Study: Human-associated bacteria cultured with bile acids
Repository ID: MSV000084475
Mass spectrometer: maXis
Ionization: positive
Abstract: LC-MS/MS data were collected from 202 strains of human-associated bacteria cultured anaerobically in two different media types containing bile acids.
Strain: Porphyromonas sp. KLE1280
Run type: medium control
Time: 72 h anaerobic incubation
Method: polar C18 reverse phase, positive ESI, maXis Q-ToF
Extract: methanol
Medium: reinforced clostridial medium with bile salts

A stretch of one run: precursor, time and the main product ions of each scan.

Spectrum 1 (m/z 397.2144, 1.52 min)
dominant: 110.054
major: 155.068
minor: 84.060, 86.076, 108.028, 130.035, 130.090, 138.038, 147.043, 152.058, 169.119, 182.065, 184.047, 197.116, 209.094, 227.106, 308.166, 311.153, 359.179
trace: 82.046, 84.024, 93.026, 112.018, 118.017, 128.077, 137.055, 139.072, 157.084, 165.127, 193.121, 202.063, 228.115, 246.169, 254.145, 276.773, 358.064

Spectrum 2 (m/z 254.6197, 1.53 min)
dominant: 84.024, 110.054
minor: 86.077, 143.103, 227.106
trace: 84.061, 93.025, 111.056, 113.056, 120.043, 120.064, 121.066, 122.081, 129.085, 130.090, 134.050, 136.062, 138.052, 141.053, 147.096, 156.062, 157.094, 166.043, 174.119, 175.108, 181.095, 185.063, 185.091, 195.099, 197.090, 209.089, 210.112, 224.145, 234.111, 246.132, 251.140

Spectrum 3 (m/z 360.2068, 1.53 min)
dominant: 86.076
major: 185.153, 247.113
minor: 84.024, 84.060, 85.012, 86.041, 110.056, 112.070, 129.085, 148.045, 159.061, 175.104, 183.139, 189.074, 213.147, 261.134
trace: 87.078, 102.036, 116.054, 127.072, 130.036, 136.064, 143.032, 147.066, 158.076, 166.071, 185.043, 186.118, 198.103, 207.100, 214.117, 220.107, 227.101, 248.131, 255.132

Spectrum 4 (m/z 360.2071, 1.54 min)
dominant: 86.077
minor: 84.060, 129.085, 148.046, 175.107, 185.152, 247.115
trace: 84.024, 86.039, 87.035, 88.020, 110.054, 127.069, 130.033, 132.089, 141.086, 146.048, 147.062, 157.044, 171.101, 183.138, 185.041, 186.156, 210.108, 212.087, 213.148, 217.101, 226.114, 227.088, 230.054, 234.108, 243.091, 261.134, 299.117, 309.071, 333.196

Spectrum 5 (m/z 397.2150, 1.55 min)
dominant: 110.053
major: 86.077, 127.071
minor: 84.024, 84.061, 86.044, 129.087, 130.069, 132.085, 143.100, 145.080, 155.068, 156.051, 166.050, 169.120, 181.095, 184.045, 200.080, 209.093, 209.119, 218.117, 223.141, 227.101, 230.140, 234.130, 238.102, 256.142, 276.131, 283.190, 311.166
trace: 102.034, 112.022, 179.075, 290.137, 319.845, 391.222

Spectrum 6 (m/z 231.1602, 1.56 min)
dominant: 86.077
major: 85.008
minor: 84.061, 110.053
trace: 84.026, 84.940, 87.081, 93.026, 100.003, 100.021, 105.054, 112.075, 115.005, 120.064, 123.053, 125.034, 126.039, 129.086, 130.047, 137.027, 146.086, 149.093, 150.921, 173.069, 178.082, 180.026, 184.029, 184.061, 191.060, 202.039

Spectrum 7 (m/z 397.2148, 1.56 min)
dominant: 110.053
major: 227.102
minor: 84.062, 86.041, 86.077, 124.054, 127.071, 129.086, 132.085, 136.033, 155.068, 187.094, 207.062, 209.088, 215.129, 217.106, 249.084, 283.129, 293.146, 311.152
trace: 115.071, 139.031, 156.057, 167.081, 169.119, 184.049, 197.116, 210.118, 253.120, 254.103, 269.146, 270.083, 282.155, 291.155, 295.151, 380.241

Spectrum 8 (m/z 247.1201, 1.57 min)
dominant: 86.077
major: 132.086
minor: 104.036, 201.114
trace: 84.024, 84.060, 86.040, 87.034, 96.060, 107.953, 110.009, 110.055, 112.013, 112.069, 113.949, 116.055, 120.064, 124.073, 130.073, 137.092, 142.051, 142.073, 143.101, 144.105, 147.096, 152.068, 155.103, 156.091, 166.042, 167.056, 170.063, 182.074, 189.108, 199.022, 238.074, 245.084

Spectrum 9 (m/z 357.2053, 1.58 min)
dominant: 86.076, 129.086, 147.063
major: 84.061, 130.034, 148.045, 185.151, 244.120
minor: 84.024, 87.081, 101.054, 110.053, 155.068, 166.075, 186.156, 187.093, 189.076, 222.114, 227.090, 240.127, 247.113
trace: 126.075, 136.061, 147.098, 156.064, 181.103, 183.072, 183.137, 194.078, 210.097, 223.103, 238.102, 239.134, 245.129, 269.056, 308.122

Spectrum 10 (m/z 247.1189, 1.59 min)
dominant: 86.077
major: 116.054
minor: 84.061, 87.079, 120.064, 132.086, 143.104, 155.105, 201.106
trace: 81.027, 84.025, 87.036, 88.020, 104.035, 110.052, 111.040, 112.070, 113.088, 121.059, 124.056, 125.053, 129.085, 129.160, 130.035, 138.037, 141.088, 143.010, 150.075, 153.089, 155.072, 171.066, 181.042, 191.102, 200.107, 202.041, 212.091

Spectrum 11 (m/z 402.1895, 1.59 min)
dominant: 84.061
major: 86.078, 129.088, 148.043, 185.079, 215.128, 217.106, 221.117, 302.162, 320.189
minor: 84.024, 101.052, 110.055, 116.056, 130.034, 136.064, 143.102, 157.080, 167.069, 169.125, 173.081, 174.118, 181.116, 187.059, 195.134, 197.117, 238.106, 240.126, 245.105, 269.136, 270.094, 284.187, 296.122, 350.200, 373.180, 400.195

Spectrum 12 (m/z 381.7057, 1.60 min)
dominant: 136.060
major: 129.086
minor: 119.033, 147.028, 181.083, 215.129, 239.141, 240.124
trace: 84.025, 84.062, 86.075, 91.034, 92.038, 101.053, 102.034, 110.053, 120.066, 128.067, 129.050, 137.063, 146.078, 147.059, 167.068, 169.120, 185.086, 187.094, 195.099, 211.107, 216.130, 241.130, 257.151, 292.120, 301.109, 343.235, 350.177, 367.209

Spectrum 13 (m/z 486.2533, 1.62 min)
dominant: 245.103
major: 86.076, 131.102, 187.097
minor: 84.023, 84.062, 100.056, 141.050, 143.067, 155.069, 157.084, 167.067, 169.089, 175.106, 181.086, 183.100, 201.114, 203.091, 208.083, 217.106, 225.118, 226.118, 227.096, 235.081, 244.120, 246.105, 268.112, 274.130, 292.100, 301.146, 356.134, 370.162, 404.229, 422.993
trace: 373.158, 455.220

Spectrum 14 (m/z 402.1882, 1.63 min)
dominant: 84.061, 102.037, 129.086, 130.034, 173.080
major: 84.026, 157.083, 181.123, 199.097, 221.117, 235.083, 241.109, 245.061, 245.103, 280.157, 314.126, 356.144, 373.167
minor: 86.076, 101.092, 167.071, 171.062, 181.087, 183.134, 185.081, 187.099, 199.058, 201.107, 215.129, 222.116, 227.056, 229.105, 258.135, 320.191, 327.155, 374.175

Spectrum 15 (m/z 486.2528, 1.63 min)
dominant: 245.105
major: 86.041, 86.077, 110.056, 129.086, 131.103, 187.094
minor: 84.023, 84.062, 101.051, 132.106, 140.056, 143.066, 147.100, 148.045, 152.043, 158.078, 166.080, 171.063, 185.078, 186.078, 186.106, 203.093, 208.084, 211.098, 225.115, 225.160, 244.117, 246.105, 254.157, 268.123, 270.141, 303.173, 369.069, 399.190, 481.196

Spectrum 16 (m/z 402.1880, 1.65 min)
dominant: 84.061
major: 130.033, 148.045, 221.116, 373.165
minor: 84.025, 102.037, 129.085, 143.101, 157.082, 169.121, 173.079, 181.120, 183.141, 185.080, 197.121, 199.099, 217.073, 230.140, 235.086, 240.122, 245.071, 284.153, 296.118, 314.128, 320.184, 332.137, 333.154, 343.188, 355.154, 374.167
trace: 167.064, 258.138, 304.160, 356.142, 398.202

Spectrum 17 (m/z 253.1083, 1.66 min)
dominant: 120.063
minor: 84.061, 86.076, 110.054, 166.072
trace: 84.025, 87.036, 93.025, 97.973, 99.073, 102.033, 103.034, 107.031, 112.061, 113.054, 121.066, 124.095, 125.056, 129.086, 132.065, 136.060, 139.071, 144.067, 149.045, 156.062, 156.089, 157.097, 162.075, 164.102, 166.046, 183.138, 195.103, 207.104, 209.089, 227.103, 234.109

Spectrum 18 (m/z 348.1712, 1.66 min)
dominant: 110.054
major: 86.078, 129.087, 130.034, 147.062, 252.099, 339.137
minor: 84.060, 86.041, 111.057, 112.072, 127.065, 136.059, 143.105, 145.046, 147.100, 156.062, 165.064, 166.074, 171.062, 173.114, 175.104, 179.067, 184.058, 184.106, 189.111, 201.114, 216.084, 217.121, 227.096, 244.119, 248.125, 291.109, 303.124, 321.125, 340.128

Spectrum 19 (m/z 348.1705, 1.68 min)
dominant: 86.077, 110.053, 252.099
major: 84.061, 291.107, 339.135
minor: 84.024, 87.082, 120.068, 129.085, 130.072, 136.059, 138.051, 147.060, 147.101, 173.115, 175.103, 177.088, 179.078, 199.093, 201.112, 202.070, 207.076, 216.119, 217.069, 229.110, 232.130, 235.068, 244.113, 244.155, 251.096, 253.107, 263.132, 310.131, 321.123, 340.139

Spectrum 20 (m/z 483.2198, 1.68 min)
dominant: 245.103
major: 86.076
minor: 129.086, 131.101, 251.127, 253.139, 354.122
trace: 86.041, 110.056, 116.054, 120.065, 132.084, 136.056, 140.059, 140.094, 148.043, 171.061, 187.098, 206.066, 209.076, 217.072, 225.115, 226.106, 244.119, 246.118, 331.164, 343.166, 372.200, 384.152, 385.122, 398.200, 399.166, 424.153, 441.199, 456.194, 477.151

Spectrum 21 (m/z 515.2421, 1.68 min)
dominant: 302.129
major: 155.066, 244.116
minor: 99.073, 101.093, 127.072, 129.086, 136.066, 141.084, 152.037, 183.067, 185.102, 186.110, 189.098, 211.096, 230.147, 231.086, 242.108, 245.064, 252.155, 264.088, 268.126, 283.070, 301.108, 301.139, 303.135, 315.173, 328.208, 336.121, 356.247, 382.211, 396.167, 462.194, 465.148, 467.195, 513.240

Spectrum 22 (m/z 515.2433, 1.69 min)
dominant: 302.128
major: 127.072, 155.066, 186.110
minor: 86.075, 115.070, 127.033, 129.086, 141.084, 152.041, 157.095, 169.046, 169.085, 171.059, 172.062, 201.095, 205.064, 225.159, 228.132, 240.161, 244.120, 274.110, 285.126, 303.126, 310.073, 369.173, 381.153
trace: 84.059, 112.069, 141.051, 173.043, 207.073, 241.136, 245.102, 357.240, 396.186

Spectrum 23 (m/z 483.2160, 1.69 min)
dominant: 245.103
minor: 84.059, 86.075, 131.105, 147.061, 148.046, 185.077, 187.093, 211.089, 225.114, 229.145, 235.080, 242.133, 332.143, 354.123, 396.171
trace: 102.036, 120.065, 129.087, 147.097, 155.069, 195.102, 214.144, 240.089, 244.116, 246.098, 253.143, 268.113, 300.107, 303.120, 363.113, 398.190, 411.214, 433.166, 438.200, 463.187

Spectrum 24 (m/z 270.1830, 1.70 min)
dominant: 211.133
major: 183.136
minor: 84.060, 86.076, 98.041, 138.112, 141.086, 166.106, 212.135, 270.182
trace: 85.021, 96.060, 98.078, 110.053, 112.068, 112.093, 115.073, 116.053, 120.063, 124.023, 125.023, 127.070, 129.088, 136.047, 139.071, 140.068, 150.089, 155.068, 157.999, 167.112, 184.139, 192.092, 207.095

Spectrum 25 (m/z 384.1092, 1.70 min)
dominant: 252.063
major: 136.060
minor: 84.025, 84.061, 129.086, 188.042, 215.128, 286.146
trace: 86.076, 91.034, 101.052, 110.055, 112.068, 119.032, 120.064, 129.048, 143.065, 147.029, 148.048, 162.062, 166.041, 171.064, 175.102, 181.083, 192.041, 206.054, 211.106, 234.050, 235.048, 239.140, 240.130, 253.072, 254.071, 254.138, 301.107, 384.108

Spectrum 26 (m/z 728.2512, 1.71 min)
dominant: 262.094
major: 147.063, 331.153, 444.245, 679.767
minor: 85.028, 130.032, 155.067, 217.111, 228.064, 244.079, 263.099, 275.134, 324.977, 332.159, 459.853, 479.088, 513.213, 534.726, 557.234, 566.233, 583.735, 585.517, 590.701, 606.727, 620.432, 622.723, 630.269, 630.767, 631.275, 639.232, 670.250, 679.248, 681.297, 726.264, 728.258

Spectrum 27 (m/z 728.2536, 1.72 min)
dominant: 147.063, 262.092, 679.271
major: 245.065, 444.242, 630.290, 728.254
minor: 116.053, 129.087, 130.035, 331.155, 342.167, 373.122, 391.133, 433.107, 433.150, 456.204, 476.141, 501.192, 501.262, 508.659, 533.186, 538.196, 561.214, 582.296, 592.181, 596.239, 597.718, 623.200, 630.761, 650.742, 679.760, 680.266, 703.151, 725.378, 726.359

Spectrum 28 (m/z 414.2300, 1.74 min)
dominant: 127.071, 155.066, 187.092
major: 110.054, 129.086, 147.059, 171.099, 286.137, 340.202
minor: 84.024, 84.061, 86.077, 115.069, 128.055, 130.033, 138.050, 141.086, 143.103, 152.059, 159.061, 161.097, 167.068, 169.081, 169.117, 198.089, 210.070, 211.108, 215.133, 226.114, 227.101, 229.102, 244.117, 311.176, 331.123, 381.206, 414.225

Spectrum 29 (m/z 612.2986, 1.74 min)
dominant: 454.227
major: 455.228
minor: 129.084, 147.057, 155.068, 159.065, 165.088, 171.063, 172.065, 187.096, 212.112, 244.123, 297.119, 357.169, 367.154, 426.194, 457.228, 573.234, 612.300
trace: 211.093, 217.108, 238.112, 238.190, 240.123, 244.081, 269.151, 279.094, 286.140, 312.141, 345.190, 347.141, 351.159, 443.163, 508.651, 524.252, 567.224

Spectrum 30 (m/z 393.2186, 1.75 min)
dominant: 230.128
major: 86.075, 171.062, 196.086, 214.096, 355.181, 357.194
minor: 84.025, 84.063, 96.025, 100.057, 110.051, 120.063, 122.049, 128.093, 129.086, 143.102, 145.082, 152.054, 164.092, 194.103, 196.119, 197.080, 210.096, 212.119, 221.113, 225.075, 231.132, 231.159, 232.103, 263.172, 283.095, 287.047, 309.174, 325.148, 339.184

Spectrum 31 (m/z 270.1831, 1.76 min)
dominant: 211.133
major: 183.136
minor: 98.042, 212.134, 270.184
trace: 84.062, 85.019, 86.078, 99.048, 110.044, 112.071, 113.089, 120.062, 129.087, 138.113, 141.087, 142.090, 166.108, 182.149, 184.139, 253.159

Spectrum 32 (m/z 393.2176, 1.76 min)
dominant: 230.127
major: 196.119, 212.119, 309.173, 357.194
minor: 84.062, 86.041, 86.076, 96.026, 110.053, 118.068, 120.064, 128.091, 129.085, 164.092, 170.104, 171.065, 194.101, 231.131, 241.145, 310.177, 311.186, 339.189, 355.182, 358.199
trace: 81.011, 100.095, 132.085, 140.094, 147.061, 175.105, 213.125, 214.100, 231.156, 262.116, 375.209

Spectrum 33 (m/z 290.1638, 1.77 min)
dominant: 84.061, 86.078
major: 129.085, 131.065, 132.085, 171.062, 244.151
minor: 86.042, 88.970, 103.034, 106.914, 110.051, 112.070, 115.032, 120.062, 127.071, 130.049, 143.103, 146.051, 148.047, 155.067, 159.078, 173.116, 178.123, 183.095, 186.116, 192.054, 209.117, 212.906, 218.087, 219.122, 226.141, 230.083, 247.116, 253.077, 287.053

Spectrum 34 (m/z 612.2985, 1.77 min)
dominant: 454.224
major: 357.174
minor: 155.067, 171.065, 187.093, 256.115, 269.135, 339.068, 455.232, 511.249, 612.303
trace: 172.058, 235.078, 240.123, 243.080, 244.126, 268.127, 274.110, 279.127, 282.066, 321.167, 334.032, 337.156, 352.166, 354.214, 369.179, 372.111, 383.182, 392.724, 422.151, 426.193, 430.176, 440.336, 505.994, 513.248, 609.321

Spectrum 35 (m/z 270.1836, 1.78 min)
dominant: 211.133
major: 183.136
minor: 98.041, 141.088, 270.182
trace: 85.019, 86.077, 110.042, 112.069, 113.017, 113.092, 120.064, 124.063, 138.111, 166.107, 184.139, 210.149, 212.135, 253.157

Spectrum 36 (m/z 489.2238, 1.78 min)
dominant: 203.090
major: 86.077, 112.058, 120.062, 129.051, 129.085, 140.056, 185.075, 187.098, 245.071, 245.100, 262.131, 390.196
minor: 84.024, 86.042, 98.042, 101.054, 141.052, 155.070, 168.052, 169.084, 171.063, 183.103, 186.074, 199.060, 230.140, 231.123, 241.069, 263.133, 317.135, 330.145, 346.113, 357.169, 372.187, 373.160, 455.224

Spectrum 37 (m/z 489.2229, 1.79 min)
dominant: 129.085, 203.090, 245.063
major: 84.024, 86.076, 101.053, 140.055, 155.069, 227.057, 231.086, 245.103, 262.133, 390.189
minor: 130.069, 143.104, 147.100, 148.045, 159.064, 171.064, 185.080, 197.090, 198.076, 204.096, 213.073, 215.129, 225.108, 242.141, 244.083, 258.133, 259.089, 317.138, 328.097, 356.100, 372.189, 373.167, 416.215

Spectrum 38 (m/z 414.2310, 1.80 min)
dominant: 155.067
major: 130.034, 147.060
minor: 86.076, 102.036, 127.070, 129.085, 136.062, 143.102, 187.092, 227.100, 260.152, 414.231
trace: 84.025, 84.059, 115.069, 124.022, 131.066, 133.044, 155.036, 167.071, 171.062, 171.095, 181.082, 185.083, 186.111, 187.060, 203.091, 213.081, 226.107, 244.114, 247.096, 268.157, 286.139, 295.156, 311.174

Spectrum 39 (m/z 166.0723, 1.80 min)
dominant: 120.065
major: 103.038
minor: 84.939
trace: 79.033, 91.039, 93.052, 94.023, 99.980, 102.955, 104.037, 114.992, 121.067, 123.055, 131.032, 141.950, 146.962

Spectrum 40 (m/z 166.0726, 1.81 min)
dominant: 103.036, 120.064
major: 84.940
minor: 121.068
trace: 77.023, 79.033, 93.051, 94.056, 98.957, 104.037, 105.012, 105.041, 107.039, 120.026, 122.079, 124.071, 125.039, 127.983, 133.994, 142.970, 152.023
